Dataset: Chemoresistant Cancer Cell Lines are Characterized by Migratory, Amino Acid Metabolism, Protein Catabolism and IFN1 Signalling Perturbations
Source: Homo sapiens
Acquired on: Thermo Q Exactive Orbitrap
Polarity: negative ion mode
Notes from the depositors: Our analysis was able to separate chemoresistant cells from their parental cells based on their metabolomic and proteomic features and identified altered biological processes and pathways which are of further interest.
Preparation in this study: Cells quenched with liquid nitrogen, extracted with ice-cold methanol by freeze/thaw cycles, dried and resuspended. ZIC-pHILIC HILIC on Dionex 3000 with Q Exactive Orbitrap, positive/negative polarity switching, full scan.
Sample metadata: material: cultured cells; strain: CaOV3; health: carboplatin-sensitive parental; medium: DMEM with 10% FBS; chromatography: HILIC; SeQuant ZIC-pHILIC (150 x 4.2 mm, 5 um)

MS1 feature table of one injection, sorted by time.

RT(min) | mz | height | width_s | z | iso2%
14.99 | 128.9722 | 3.0e6 | 43 | - | -
14.99 | 475.0360 | 1.3e6 | 14 | - | -
14.99 | 352.9314 | 1.0e6 | 17 | - | -
14.99 | 516.8542 | 8.5e5 | 14 | - | -
14.99 | 296.9699 | 7.2e5 | 21 | - | -
14.99 | 412.8865 | 7.2e5 | 22 | - | -
14.99 | 392.9022 | 6.9e5 | 11 | - | -
14.99 | 186.9748 | 6.7e5 | 8 | - | -
14.99 | 422.9196 | 6.6e5 | 14 | - | -
14.99 | 382.7207 | 6.4e5 | 9 | - | -
14.99 | 340.8507 | 5.5e5 | 16 | - | -
15.01 | 417.0773 | 3.1e6 | 13 | - | -
15.01 | 316.9547 | 1.0e6 | 15 | - | -
15.01 | 334.9438 | 8.6e5 | 12 | - | -
15.01 | 614.7827 | 7.9e5 | 8 | - | -
15.01 | 562.5883 | 6.7e5 | 9 | - | -
15.01 | 114.0194 | 6.4e5 | 9 | - | -
15.01 | 560.5899 | 6.3e5 | 15 | - | -
15.01 | 173.5398 | 6.2e5 | 9 | - | -
15.01 | 500.6345 | 6.2e5 | 16 | - | -
15.02 | 176.9932 | 3.5e6 | 42 | - | -
15.02 | 330.9492 | 2.6e6 | 12 | - | -
15.02 | 332.9464 | 2.4e6 | 14 | - | -
15.02 | 196.9126 | 1.6e6 | 15 | - | -
15.02 | 174.0560 | 1.3e6 | 12 | - | -
15.02 | 294.9728 | 1.0e6 | 28 | - | -
15.02 | 686.8869 | 9.8e5 | 10 | - | -
15.02 | 624.7398 | 9.3e5 | 16 | - | -
15.02 | 455.0520 | 9.1e5 | 10 | - | -
15.02 | 388.9053 | 7.9e5 | 11 | - | -
15.02 | 388.7117 | 6.4e5 | 12 | - | -
15.02 | 365.2459 | 6.2e5 | 9 | - | -
15.02 | 576.8088 | 6.1e5 | 14 | - | -
15.02 | 236.0147 | 5.7e5 | 14 | - | -
15.04 | 130.0507 | 4.4e6 | 14 | - | -
15.04 | 231.9991 | 3.1e6 | 10 | - | -
15.04 | 274.9880 | 2.6e6 | 18 | - | -
15.04 | 395.0951 | 2.0e6 | 17 | - | -
15.04 | 253.9809 | 1.8e6 | 10 | - | -
15.04 | 453.0537 | 1.4e6 | 12 | - | -
15.04 | 390.9039 | 1.2e6 | 14 | - | -
15.04 | 236.9050 | 1.1e6 | 34 | - | -
15.04 | 198.9095 | 1.1e6 | 21 | - | -
15.04 | 155.0114 | 9.3e5 | 14 | - | -
15.04 | 513.0098 | 8.6e5 | 13 | - | -
15.04 | 554.8294 | 8.3e5 | 17 | - | -
15.04 | 313.9366 | 7.5e5 | 7 | - | -
15.05 | 196.0225 | 2.6e6 | 12 | - | -
15.05 | 214.9980 | 2.1e6 | 21 | - | -
15.05 | 254.8713 | 1.4e6 | 17 | - | -
15.05 | 233.9961 | 1.2e6 | 13 | - | -
15.05 | 96.9720 | 8.9e5 | 31 | - | -
15.05 | 746.8430 | 8.5e5 | 10 | - | -
15.05 | 511.0127 | 8.2e5 | 15 | - | -
15.05 | 405.0652 | 8.0e5 | 14 | - | -
15.05 | 289.9578 | 7.9e5 | 10 | - | -
15.05 | 548.0696 | 7.8e5 | 14 | - | -
15.05 | 311.9397 | 7.8e5 | 12 | - | -
15.05 | 216.9950 | 7.5e5 | 7 | - | -
15.05 | 233.5608 | 7.3e5 | 7 | - | -
15.05 | 397.0931 | 7.0e5 | 14 | - | -
15.05 | 602.7716 | 6.7e5 | 14 | - | -
15.05 | 364.9621 | 6.5e5 | 9 | - | -
15.05 | 98.9735 | 6.2e5 | 26 | - | -
15.05 | 162.0488 | 5.6e5 | 13 | - | -
15.07 | 215.0107 | 3.4e6 | 35 | - | -
15.07 | 402.8716 | 1.7e6 | 18 | - | -
15.07 | 256.8677 | 1.4e6 | 12 | - | -
15.07 | 490.1104 | 1.3e6 | 12 | - | -
15.07 | 249.0466 | 1.2e6 | 11 | - | -
15.07 | 217.0077 | 1.1e6 | 36 | - | -
15.07 | 156.0299 | 6.9e5 | 7 | - | -
15.07 | 115.0033 | 6.7e5 | 11 | - | -
15.07 | 255.9780 | 6.5e5 | 6 | - | -
15.07 | 152.8770 | 6.4e5 | 15 | - | -
15.07 | 217.0575 | 6.3e5 | 20 | - | -
15.08 | 197.0219 | 3.2e6 | 32 | - | -
15.08 | 219.0338 | 2.7e6 | 34 | - | -
15.08 | 347.1067 | 1.2e6 | 11 | - | -
15.08 | 492.8142 | 1.0e6 | 11 | - | -
15.08 | 526.0872 | 9.1e5 | 10 | - | -
15.08 | 210.9751 | 8.5e5 | 46 | - | -
15.08 | 518.8504 | 8.1e5 | 34 | - | -
15.08 | 442.6767 | 7.7e5 | 19 | - | -
15.08 | 256.9338 | 7.6e5 | 16 | - | -
15.08 | 227.0647 | 7.0e5 | 12 | - | -
15.10 | 434.8535 | 2.4e6 | 13 | - | -
15.10 | 322.9316 | 2.2e6 | 12 | - | -
15.10 | 215.0669 | 2.2e6 | 10 | - | -
15.10 | 496.8062 | 1.6e6 | 11 | - | -
15.10 | 484.8566 | 1.5e6 | 14 | - | -
15.10 | 424.9002 | 1.5e6 | 13 | - | -
15.10 | 214.9921 | 1.4e6 | 13 | - | -
15.10 | 199.0190 | 1.2e6 | 22 | - | -
15.10 | 544.9480 | 1.0e6 | 11 | - | -
15.10 | 441.0423 | 9.6e5 | 9 | - | -
15.10 | 618.9118 | 8.7e5 | 7 | - | -
15.10 | 616.9166 | 7.9e5 | 12 | - | -
15.10 | 443.0386 | 7.3e5 | 9 | - | -
15.10 | 688.8838 | 6.9e5 | 14 | - | -
15.10 | 440.8450 | 6.7e5 | 10 | - | -
15.10 | 414.9477 | 6.5e5 | 9 | - | -
15.10 | 612.7236 | 6.4e5 | 19 | - | -
15.10 | 610.7270 | 6.3e5 | 12 | - | -
15.10 | 174.0112 | 5.8e5 | 9 | - | -
15.11 | 282.9606 | 4.9e6 | 14 | - | -
15.11 | 127.0511 | 3.6e6 | 12 | - | -
15.11 | 494.8091 | 2.1e6 | 13 | - | -
15.11 | 344.9133 | 1.4e6 | 8 | - | -
15.11 | 516.7893 | 1.1e6 | 19 | - | -
15.11 | 446.8834 | 1.0e6 | 15 | - | -
15.11 | 451.0114 | 9.5e5 | 7 | - | -
15.11 | 552.7687 | 8.5e5 | 16 | - | -
15.11 | 477.0337 | 8.2e5 | 16 | - | -
15.11 | 514.7956 | 7.3e5 | 13 | - | -
15.11 | 504.8417 | 7.1e5 | 14 | - | -
15.11 | 500.9984 | 6.6e5 | 5 | - | -
15.11 | 366.9421 | 6.5e5 | 14 | - | -
15.11 | 382.9092 | 5.9e5 | 13 | - | -
15.11 | 436.9306 | 5.5e5 | 15 | - | -
15.13 | 376.8951 | 4.3e6 | 13 | - | -
15.13 | 207.0360 | 3.7e6 | 13 | - | -
15.13 | 436.8509 | 3.6e6 | 14 | - | -
15.13 | 342.9162 | 3.3e6 | 14 | - | -
15.13 | 398.8769 | 2.9e6 | 13 | - | -
15.13 | 284.9580 | 2.6e6 | 14 | - | -
15.13 | 438.8477 | 2.6e6 | 13 | - | -
15.13 | 183.0352 | 2.5e6 | 13 | - | -
15.13 | 388.9257 | 1.7e6 | 14 | - | -
15.13 | 324.9500 | 1.5e6 | 12 | - | -
15.13 | 488.9854 | 1.4e6 | 10 | - | -
15.13 | 429.0289 | 1.3e6 | 8 | - | -
15.13 | 313.1127 | 1.3e6 | 9 | - | -
15.13 | 426.8980 | 1.3e6 | 14 | - | -
15.13 | 251.0259 | 1.1e6 | 14 | - | -
15.13 | 506.8378 | 1.1e6 | 10 | - | -
15.13 | 117.9675 | 1.1e6 | 30 | - | -
15.13 | 431.0267 | 9.9e5 | 7 | - | -
15.13 | 370.9588 | 9.8e5 | 14 | - | -
15.13 | 371.0713 | 9.4e5 | 9 | - | -
15.13 | 548.9410 | 8.5e5 | 9 | - | -
15.13 | 499.0019 | 8.2e5 | 6 | - | -
15.13 | 574.7487 | 7.9e5 | 13 | - | -
15.13 | 393.0533 | 5.8e5 | 9 | - | -
15.14 | 264.9944 | 3.2e6 | 14 | - | -
15.14 | 273.0078 | 3.1e6 | 14 | - | -
15.14 | 229.0439 | 2.6e6 | 12 | - | -
15.14 | 380.8899 | 2.5e6 | 13 | - | -
15.14 | 546.9433 | 1.6e6 | 8 | - | -
15.14 | 486.9882 | 1.6e6 | 8 | - | -
15.14 | 264.9730 | 1.4e6 | 12 | - | -
15.14 | 604.9019 | 1.3e6 | 8 | - | -
15.14 | 456.8366 | 1.2e6 | 14 | - | -
15.14 | 266.9920 | 1.1e6 | 13 | - | -
15.14 | 460.8300 | 9.9e5 | 14 | - | -
15.14 | 554.7649 | 9.6e5 | 14 | - | -
15.14 | 518.7866 | 9.2e5 | 19 | - | -
15.14 | 662.8622 | 8.5e5 | 7 | - | -
15.14 | 390.9227 | 8.2e5 | 14 | - | -
15.14 | 448.8804 | 7.9e5 | 14 | - | -
15.14 | 602.9056 | 6.9e5 | 7 | - | -
15.14 | 494.8889 | 6.1e5 | 9 | - | -
15.14 | 335.0946 | 5.9e5 | 7 | - | -
15.14 | 357.0764 | 5.4e5 | 9 | - | -
15.16 | 340.9186 | 3.9e6 | 15 | - | -
15.16 | 322.9533 | 2.1e6 | 14 | - | -
15.16 | 542.8153 | 1.3e6 | 12 | - | -
15.16 | 380.9117 | 8.0e5 | 11 | - | -
15.16 | 658.7345 | 7.0e5 | 9 | - | -
15.16 | 576.7453 | 6.7e5 | 17 | - | -
15.16 | 660.7316 | 5.5e5 | 12 | - | -
15.17 | 330.9662 | 2.5e6 | 14 | - | -
15.17 | 482.8600 | 1.1e6 | 15 | - | -
15.17 | 313.0002 | 1.0e6 | 14 | - | -
15.17 | 540.8197 | 9.0e5 | 12 | - | -
15.17 | 332.9636 | 7.7e5 | 14 | - | -
15.17 | 145.0815 | 7.2e5 | 10 | - | -
15.17 | 188.9931 | 6.3e5 | 11 | - | -
15.17 | 348.0901 | 5.7e5 | 8 | - | -
15.17 | 578.7978 | 5.5e5 | 14 | - | -
15.19 | 336.0786 | 1.2e6 | 9 | - | -
15.19 | 157.9600 | 1.2e6 | 12 | - | -
15.19 | 394.0366 | 1.1e6 | 8 | - | -
15.19 | 314.0969 | 1.1e6 | 7 | - | -
15.19 | 567.9131 | 1.1e6 | 5 | - | -
15.19 | 378.9721 | 8.8e5 | 12 | - | -
15.19 | 627.8690 | 8.6e5 | 8 | - | -
15.19 | 453.9928 | 7.9e5 | 9 | - | -
15.19 | 606.8998 | 7.5e5 | 11 | - | -
15.19 | 428.9184 | 6.2e5 | 13 | - | -
15.19 | 97.9776 | 6.0e5 | 11 | - | -
15.19 | 143.9912 | 6.0e5 | 10 | - | -
15.19 | 147.0430 | 5.6e5 | 9 | - | -
15.20 | 451.9954 | 1.3e6 | 9 | - | -
15.20 | 511.9510 | 1.3e6 | 9 | - | -
15.20 | 509.9544 | 1.2e6 | 9 | - | -
15.20 | 600.7753 | 7.7e5 | 14 | - | -
15.20 | 571.9073 | 6.0e5 | 7 | - | -
15.20 | 685.8262 | 6.0e5 | 6 | - | -
15.20 | 252.9471 | 5.5e5 | 9 | - | -
